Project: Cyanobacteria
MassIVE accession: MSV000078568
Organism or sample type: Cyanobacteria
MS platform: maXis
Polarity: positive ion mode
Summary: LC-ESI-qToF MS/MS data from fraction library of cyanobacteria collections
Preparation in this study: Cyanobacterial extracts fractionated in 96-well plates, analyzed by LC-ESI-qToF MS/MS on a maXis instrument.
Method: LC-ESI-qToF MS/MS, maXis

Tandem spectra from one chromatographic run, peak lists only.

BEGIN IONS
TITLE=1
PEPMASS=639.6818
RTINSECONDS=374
100.109 872
132.087 825
143.874 904
207.150 777
254.170 840
255.088 777
270.165 761
273.071 936
288.139 761
310.253 761
356.249 777
361.277 856
404.287 999
419.120 840
471.230 809
494.021 825
553.295 967
591.884 920
END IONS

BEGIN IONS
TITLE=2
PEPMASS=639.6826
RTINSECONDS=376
155.067 509
171.063 644
184.107 528
224.148 624
235.135 509
265.109 548
301.310 519
319.176 519
324.137 528
359.219 932
455.805 548
481.240 595
553.307 644
554.310 691
591.893 999
636.415 845
637.373 749
637.485 778
END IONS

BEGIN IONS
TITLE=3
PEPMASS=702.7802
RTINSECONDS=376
149.098 868
189.152 950
196.123 786
219.171 770
237.138 704
243.082 704
244.135 835
307.148 754
307.228 819
329.204 770
348.710 917
366.218 737
442.674 999
505.108 770
562.306 754
590.940 950
613.237 720
690.466 754
END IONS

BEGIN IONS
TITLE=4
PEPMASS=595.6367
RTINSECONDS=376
109.098 770
142.094 852
156.082 868
166.036 999
180.082 819
227.026 819
232.106 803
239.183 803
331.179 754
359.720 835
414.874 770
452.529 868
461.321 770
478.201 868
499.680 754
511.159 835
519.298 803
576.216 950
END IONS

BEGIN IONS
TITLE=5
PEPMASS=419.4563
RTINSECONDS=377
125.067 577
157.098 515
170.930 515
179.065 876
184.123 495
217.900 484
247.135 999
259.127 938
267.200 536
331.157 546
333.177 495
334.056 474
350.883 711
364.841 525
369.060 536
376.162 536
385.233 515
417.719 505
END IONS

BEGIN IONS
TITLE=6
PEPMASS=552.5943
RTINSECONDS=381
121.061 429
142.056 355
162.065 341
168.993 370
171.110 363
177.096 385
248.116 355
327.085 363
449.221 348
465.255 652
466.202 415
485.206 400
493.733 489
525.233 355
535.092 378
548.613 407
549.214 999
550.214 637
END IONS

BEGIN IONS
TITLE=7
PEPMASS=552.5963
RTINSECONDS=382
100.084 324
112.053 282
142.066 324
155.069 452
155.105 282
156.098 420
281.200 329
287.141 329
308.196 345
337.112 351
362.276 367
418.876 393
421.241 420
452.065 308
519.346 526
545.528 351
549.215 696
550.222 999
END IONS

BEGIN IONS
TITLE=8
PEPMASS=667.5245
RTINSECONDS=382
475.178 416
489.191 380
491.203 401
503.204 599
511.234 416
517.186 427
532.204 645
549.215 323
550.218 317
551.230 734
553.243 422
565.207 999
566.216 317
580.234 479
581.229 312
582.249 812
583.251 760
665.224 859
END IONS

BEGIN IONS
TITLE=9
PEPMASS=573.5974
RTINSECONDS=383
76.882 32
90.923 30
147.116 32
358.070 38
372.289 38
373.292 101
416.277 999
417.279 258
418.284 85
419.291 30
483.936 30
END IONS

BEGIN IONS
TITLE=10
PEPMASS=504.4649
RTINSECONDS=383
108.997 671
120.078 726
159.077 671
164.109 726
184.026 698
186.991 616
192.098 712
201.093 657
207.060 821
246.092 671
285.144 849
357.212 712
381.188 945
391.656 726
411.166 616
426.259 726
464.700 643
485.348 999
END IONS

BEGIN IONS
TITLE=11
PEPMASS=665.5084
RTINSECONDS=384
502.206 134
511.241 122
523.233 152
531.206 125
533.218 163
535.203 134
539.230 134
551.229 253
552.227 154
553.244 365
554.251 322
565.209 205
566.219 154
567.225 578
568.226 118
580.232 613
582.249 999
583.252 235
END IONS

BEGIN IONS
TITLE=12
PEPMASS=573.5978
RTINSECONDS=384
372.285 82
416.277 999
417.279 327
418.281 39
END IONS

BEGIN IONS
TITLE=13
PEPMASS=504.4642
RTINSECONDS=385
151.071 546
151.110 616
171.063 999
210.116 697
219.105 558
236.133 558
282.843 744
292.226 569
315.786 592
335.180 802
381.190 627
414.192 604
421.217 732
427.072 650
427.656 581
435.236 802
445.243 558
502.362 592
END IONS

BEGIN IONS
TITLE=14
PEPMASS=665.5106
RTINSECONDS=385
511.232 189
518.194 82
533.215 107
535.193 91
539.232 260
550.226 123
551.229 138
552.232 96
553.240 578
554.247 450
565.240 214
567.223 687
568.222 234
580.229 89
581.235 94
582.246 999
583.249 360
595.215 120
END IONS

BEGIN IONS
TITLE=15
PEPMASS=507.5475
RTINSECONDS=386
105.988 481
109.100 528
151.110 443
171.067 999
236.075 490
287.151 537
341.825 537
345.092 481
354.965 518
372.109 500
381.185 669
394.183 518
419.213 471
429.254 566
429.291 490
481.272 462
498.257 481
504.801 641
END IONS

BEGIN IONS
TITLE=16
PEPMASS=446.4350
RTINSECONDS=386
123.114 661
129.053 935
166.038 999
175.110 677
176.937 661
177.162 806
227.145 677
279.007 822
286.115 757
309.254 757
348.175 725
352.170 725
361.151 709
367.158 935
383.156 822
387.202 661
392.340 709
444.731 854
END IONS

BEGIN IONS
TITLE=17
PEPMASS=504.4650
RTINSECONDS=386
109.028 908
147.014 787
154.137 666
183.985 938
186.080 696
187.048 999
199.108 681
201.120 651
261.123 726
279.224 711
369.851 635
410.842 666
427.306 771
464.317 696
467.108 651
475.317 681
481.757 817
496.251 726
END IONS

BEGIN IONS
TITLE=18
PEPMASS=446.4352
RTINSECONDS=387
112.988 841
133.097 806
135.125 789
197.119 946
200.063 824
219.067 859
228.019 789
230.212 999
308.667 824
315.080 929
368.743 876
392.353 859
397.073 824
398.355 981
401.177 806
432.290 981
443.742 789
444.379 806
END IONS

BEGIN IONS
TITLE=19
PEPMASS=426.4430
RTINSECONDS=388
115.055 61
133.063 103
168.056 461
169.040 964
169.093 71
170.051 295
171.038 372
172.036 95
186.068 183
222.188 93
305.108 66
328.187 67
382.164 63
392.234 999
393.237 402
394.233 715
395.236 228
424.258 257
END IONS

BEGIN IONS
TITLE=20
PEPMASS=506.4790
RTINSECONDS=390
136.088 320
156.090 179
181.101 163
190.974 163
196.122 160
229.018 144
241.015 160
315.168 191
359.671 169
388.092 163
421.241 144
425.519 147
429.288 150
448.226 166
467.354 150
475.307 160
482.693 147
504.247 999
END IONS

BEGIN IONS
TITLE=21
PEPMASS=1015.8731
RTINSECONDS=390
395.166 486
413.145 387
471.182 703
481.206 739
491.304 415
539.205 879
557.219 774
567.246 570
567.290 387
568.244 633
625.255 535
643.255 999
653.274 605
729.297 471
730.301 471
739.313 753
911.390 457
925.540 387
END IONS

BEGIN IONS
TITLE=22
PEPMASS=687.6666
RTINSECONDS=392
79.902 358
142.087 293
151.077 321
226.154 265
328.165 270
345.171 349
346.266 381
375.249 302
409.142 339
410.142 372
518.237 260
519.290 999
520.297 358
525.314 344
545.294 302
611.400 293
679.913 274
684.443 311
END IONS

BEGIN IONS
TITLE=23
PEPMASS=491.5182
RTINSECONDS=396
143.089 416
185.084 433
206.080 708
248.123 999
248.159 466
266.173 583
287.120 441
288.922 433
311.119 733
316.073 433
373.181 508
389.139 416
389.175 516
419.735 433
425.700 508
428.244 708
449.200 508
459.238 450
END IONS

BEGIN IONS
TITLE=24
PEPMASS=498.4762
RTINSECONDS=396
147.042 123
155.022 126
183.019 156
185.017 126
186.031 126
200.047 147
201.028 111
218.054 115
226.949 147
260.074 152
345.152 158
406.212 182
466.236 999
467.239 500
468.230 390
469.239 173
495.568 149
496.268 306
END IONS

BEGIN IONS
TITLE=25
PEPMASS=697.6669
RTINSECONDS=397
105.071 112
121.098 85
176.107 83
211.130 79
227.035 81
239.134 114
388.292 124
397.179 88
413.723 83
432.270 999
433.273 441
447.312 79
459.929 92
491.326 79
630.166 81
659.864 87
694.340 83
694.390 92
END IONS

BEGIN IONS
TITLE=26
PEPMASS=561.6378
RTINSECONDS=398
140.146 647
169.096 774
181.018 830
189.109 605
210.116 591
230.151 619
284.056 619
288.923 633
330.154 619
330.191 788
351.167 760
374.201 661
443.197 802
454.177 999
464.210 675
477.165 647
545.842 760
558.265 690
END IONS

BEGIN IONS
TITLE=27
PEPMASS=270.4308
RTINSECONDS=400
127.049 763
128.949 727
143.082 799
156.085 999
158.960 999
165.071 727
165.094 690
173.052 945
189.059 817
197.130 636
198.137 945
199.970 799
221.092 908
221.114 545
228.226 727
229.219 654
238.224 727
241.846 890
END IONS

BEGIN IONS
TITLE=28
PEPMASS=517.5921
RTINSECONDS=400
152.083 577
156.929 577
232.124 704
243.942 577
288.203 690
293.183 633
305.132 577
318.089 648
376.147 591
379.113 887
385.181 591
398.192 985
402.145 999
429.291 788
457.207 662
483.274 591
498.230 605
515.233 662
END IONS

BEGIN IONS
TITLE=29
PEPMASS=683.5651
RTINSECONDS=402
226.169 254
237.092 241
420.004 233
495.226 237
503.311 254
505.228 221
533.214 412
534.220 296
549.586 225
553.234 712
554.253 350
555.251 229
565.241 420
566.262 233
567.221 999
569.239 304
582.250 949
583.248 566
END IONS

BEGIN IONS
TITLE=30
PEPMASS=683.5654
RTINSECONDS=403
495.245 87
505.224 84
533.217 213
534.224 119
535.195 93
539.233 110
553.245 537
554.247 333
555.249 244
565.244 162
566.248 112
567.224 581
568.229 181
569.229 102
582.248 999
583.251 557
584.251 155
595.219 85
END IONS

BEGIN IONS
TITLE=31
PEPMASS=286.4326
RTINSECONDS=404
73.020 534
93.068 500
113.058 443
113.132 579
120.987 431
149.097 624
174.150 454
174.994 466
184.885 466
201.891 522
220.930 556
224.129 965
229.126 500
243.101 545
243.222 454
245.009 545
284.286 988
284.332 999
END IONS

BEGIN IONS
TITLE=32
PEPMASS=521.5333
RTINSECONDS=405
133.088 925
140.044 602
184.107 602
197.071 617
211.020 661
213.051 646
232.928 646
268.092 720
289.139 764
298.106 617
306.249 690
363.185 617
393.177 749
393.714 838
490.228 676
495.237 661
519.138 617
519.377 999
END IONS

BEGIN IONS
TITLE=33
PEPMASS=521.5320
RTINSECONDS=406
155.030 872
163.006 818
184.118 999
232.130 890
258.119 800
269.171 836
271.111 763
306.705 763
309.258 800
341.090 781
394.935 836
419.099 745
432.695 818
443.076 800
458.244 745
501.304 945
518.382 781
519.211 745
END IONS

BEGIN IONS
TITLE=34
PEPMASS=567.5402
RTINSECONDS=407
393.207 196
407.220 286
421.238 999
422.247 381
423.251 179
435.120 185
466.229 274
476.265 271
479.244 531
480.252 315
493.255 185
494.265 806
495.274 312
507.276 295
538.261 176
552.270 208
565.240 196
565.370 378
END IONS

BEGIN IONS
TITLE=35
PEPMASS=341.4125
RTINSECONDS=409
53.010 957
106.082 611
157.101 736
173.099 736
187.111 611
191.089 583
200.866 555
204.074 680
204.117 555
205.960 680
209.085 708
242.205 569
283.145 569
301.134 611
311.200 625
321.085 583
324.320 722
339.213 999
END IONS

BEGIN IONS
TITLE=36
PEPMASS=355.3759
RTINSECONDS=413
117.021 808
138.971 793
142.051 729
158.917 729
197.022 808
213.090 793
220.945 888
242.203 904
265.256 745
276.161 777
284.288 777
288.915 999
304.945 904
315.155 682
316.159 729
325.170 761
332.161 698
340.254 713
END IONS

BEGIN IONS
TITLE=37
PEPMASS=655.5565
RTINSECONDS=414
311.197 386
463.215 654
475.214 627
475.336 682
477.348 496
520.210 448
537.207 620
549.252 999
551.277 434
564.251 586
565.238 400
566.250 606
623.243 648
624.253 627
637.270 731
638.270 682
639.431 420
653.430 531
END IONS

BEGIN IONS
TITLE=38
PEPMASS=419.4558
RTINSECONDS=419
159.062 777
167.086 666
179.063 682
196.089 666
228.085 999
275.149 777
280.169 698
293.139 714
305.167 666
319.158 825
324.166 745
339.157 714
349.666 777
358.186 872
359.173 714
360.158 714
379.163 730
417.187 793
END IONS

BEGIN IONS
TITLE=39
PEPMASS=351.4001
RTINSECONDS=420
150.136 631
187.146 536
191.001 515
219.120 505
220.111 578
269.102 547
271.318 831
273.307 463
277.189 515
282.970 463
290.124 494
303.192 473
309.705 505
313.185 999
330.689 463
339.706 484
349.184 872
349.283 894
END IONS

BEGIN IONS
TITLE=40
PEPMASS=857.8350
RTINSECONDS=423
137.021 503
335.152 594
337.173 559
423.158 615
491.314 678
559.279 475
631.280 489
645.278 818
647.307 524
658.369 531
659.339 999
660.352 741
671.293 734
699.365 580
811.430 671
813.434 894
854.478 475
855.565 489
END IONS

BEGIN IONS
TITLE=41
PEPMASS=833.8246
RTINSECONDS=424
185.038 520
243.088 466
301.090 500
315.102 662
373.114 633
411.166 408
427.161 429
441.166 637
551.247 695
593.302 512
616.271 491
633.291 999
687.366 483
690.347 404
703.361 412
745.373 791
746.380 691
831.456 420
END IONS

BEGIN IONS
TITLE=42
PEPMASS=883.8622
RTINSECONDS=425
301.086 338
529.239 349
531.248 354
575.278 333
621.290 411
659.345 515
697.354 619
709.345 432
715.371 333
767.387 307
791.389 380
792.404 411
793.407 364
819.426 395
820.433 359
837.438 837
838.444 999
865.443 323
END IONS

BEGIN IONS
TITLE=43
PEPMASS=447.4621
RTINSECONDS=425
167.063 637
169.992 594
209.042 594
234.144 637
241.002 666
241.203 695
243.141 724
299.042 594
300.903 680
307.232 608
311.091 695
332.179 883
351.186 680
360.147 637
375.194 912
392.684 811
429.217 999
445.241 767
END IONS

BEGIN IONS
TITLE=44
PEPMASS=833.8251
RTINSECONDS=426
243.084 248
301.092 200
333.200 179
435.161 237
523.221 282
535.215 231
575.256 196
615.273 318
616.284 186
633.288 500
657.287 355
727.365 318
728.376 207
745.377 999
746.384 429
747.385 253
815.457 205
831.451 314
END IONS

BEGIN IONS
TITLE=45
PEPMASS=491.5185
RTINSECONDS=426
149.019 518
163.112 490
206.078 416
223.065 416
248.129 999
267.174 435
287.207 444
293.061 444
295.118 416
301.162 471
351.197 435
353.943 425
367.240 471
488.314 527
488.393 509
489.110 471
489.361 656
489.802 509
END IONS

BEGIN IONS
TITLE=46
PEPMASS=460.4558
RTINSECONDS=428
143.082 999
176.028 671
187.038 790
196.054 761
201.078 671
225.120 731
242.091 776
247.070 686
265.103 761
285.225 716
286.079 776
322.188 895
332.125 924
337.137 686
340.125 716
359.268 746
395.149 686
424.285 686
END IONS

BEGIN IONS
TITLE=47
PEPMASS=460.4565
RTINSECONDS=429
129.071 948
187.114 796
207.136 864
289.143 864
290.203 813
303.238 847
322.131 881
325.134 898
338.172 796
341.164 931
382.219 948
385.213 881
391.680 948
412.801 999
419.210 914
452.767 983
456.211 830
458.349 948
END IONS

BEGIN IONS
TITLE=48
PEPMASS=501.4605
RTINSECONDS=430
160.080 135
161.135 85
197.058 97
321.185 280
322.186 225
336.165 83
343.184 82
372.098 83
381.203 681
382.210 269
392.175 98
395.144 97
395.247 82
413.221 143
441.224 999
442.226 632
458.683 98
499.267 87
END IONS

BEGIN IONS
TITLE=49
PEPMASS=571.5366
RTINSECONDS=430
183.099 485
187.046 485
196.131 465
198.849 485
198.962 485
238.878 584
257.177 515
286.954 604
290.176 594
416.272 999
428.958 544
431.273 465
442.071 663
442.213 544
550.394 465
569.249 505
569.293 465
569.381 465
END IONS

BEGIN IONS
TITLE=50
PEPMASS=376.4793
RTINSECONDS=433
124.912 361
127.038 351
127.871 342
152.049 481
176.109 389
191.031 361
221.042 379
222.197 342
240.922 351
269.204 389
270.233 398
293.889 444
301.148 463
302.245 999
313.263 351
323.206 351
337.418 370
374.300 444
END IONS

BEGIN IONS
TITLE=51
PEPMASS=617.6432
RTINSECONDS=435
157.100 86
173.080 87
199.099 91
213.170 104
227.133 95
229.120 98
231.221 89
270.227 86
273.195 98
276.147 87
387.268 87
424.911 95
460.305 999
461.305 464
461.414 91
462.305 113
558.381 86
562.805 87
END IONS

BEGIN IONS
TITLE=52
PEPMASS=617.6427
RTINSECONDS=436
135.076 87
145.098 80
221.074 77
231.073 80
253.149 83
258.221 80
288.926 90
303.192 88
316.098 77
339.658 85
376.272 123
460.301 999
461.306 243
536.348 92
551.336 85
557.347 123
581.313 80
613.823 85
END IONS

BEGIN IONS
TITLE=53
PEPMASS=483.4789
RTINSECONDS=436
145.036 999
175.147 796
181.082 881
181.999 813
209.047 711
221.104 948
223.141 931
232.042 745
265.034 728
330.121 796
338.152 847
340.179 813
385.680 847
422.278 779
445.802 864
452.245 847
464.411 830
481.255 847
END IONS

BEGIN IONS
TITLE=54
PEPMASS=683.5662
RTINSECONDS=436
133.108 374
136.923 354
153.088 380
183.099 342
237.119 380
376.316 535
478.232 374
533.216 651
579.259 999
580.253 496
581.251 387
596.268 483
605.241 412
637.251 496
637.266 445
665.264 876
666.262 367
667.276 348
END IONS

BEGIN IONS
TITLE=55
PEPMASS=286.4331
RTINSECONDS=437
119.086 503
131.082 245
135.113 221
146.114 311
151.152 281
163.976 305
164.118 275
193.064 239
199.152 269
220.942 257
221.128 239
223.154 275
225.123 245
238.172 359
241.159 413
243.989 251
266.141 347
284.329 999
END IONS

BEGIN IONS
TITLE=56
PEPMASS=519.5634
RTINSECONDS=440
127.031 343
187.010 328
226.139 320
247.129 320
248.124 999
249.132 671
265.244 374
266.130 389
293.047 328
302.092 374
346.944 336
369.137 328
401.670 389
442.256 343
490.286 328
498.498 320
517.368 503
519.570 328
END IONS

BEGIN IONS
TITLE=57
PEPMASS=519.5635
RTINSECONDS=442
145.065 116
175.008 111
197.128 173
199.007 111
199.150 107
207.084 103
248.127 999
250.141 188
266.135 154
329.173 111
335.141 107
366.096 124
414.752 113
455.196 111
503.218 128
507.490 126
511.236 113
517.264 152
END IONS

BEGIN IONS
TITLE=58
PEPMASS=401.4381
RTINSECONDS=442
98.972 219
213.168 210
231.164 201
235.130 192
270.090 205
277.193 201
284.268 205
321.256 196
327.701 196
344.203 303
348.737 241
355.214 227
356.170 201
370.009 196
386.154 232
386.264 236
399.212 397
399.314 999
END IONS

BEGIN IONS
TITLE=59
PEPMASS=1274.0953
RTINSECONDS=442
179.098 619
241.107 760
385.142 816
432.679 577
449.208 605
482.230 703
549.186 605
594.326 591
643.263 746
653.277 929
733.285 675
825.358 900
827.410 661
904.294 605
912.387 647
987.379 675
988.205 647
1083.448 999
END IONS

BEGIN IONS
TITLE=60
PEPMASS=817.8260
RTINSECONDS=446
117.065 184
135.115 168
177.095 171
187.140 191
245.230 181
333.204 171
349.189 237
362.926 181
383.178 210
463.179 217
505.239 187
551.287 204
665.345 177
688.336 243
690.350 385
727.374 243
815.349 174
815.461 999
END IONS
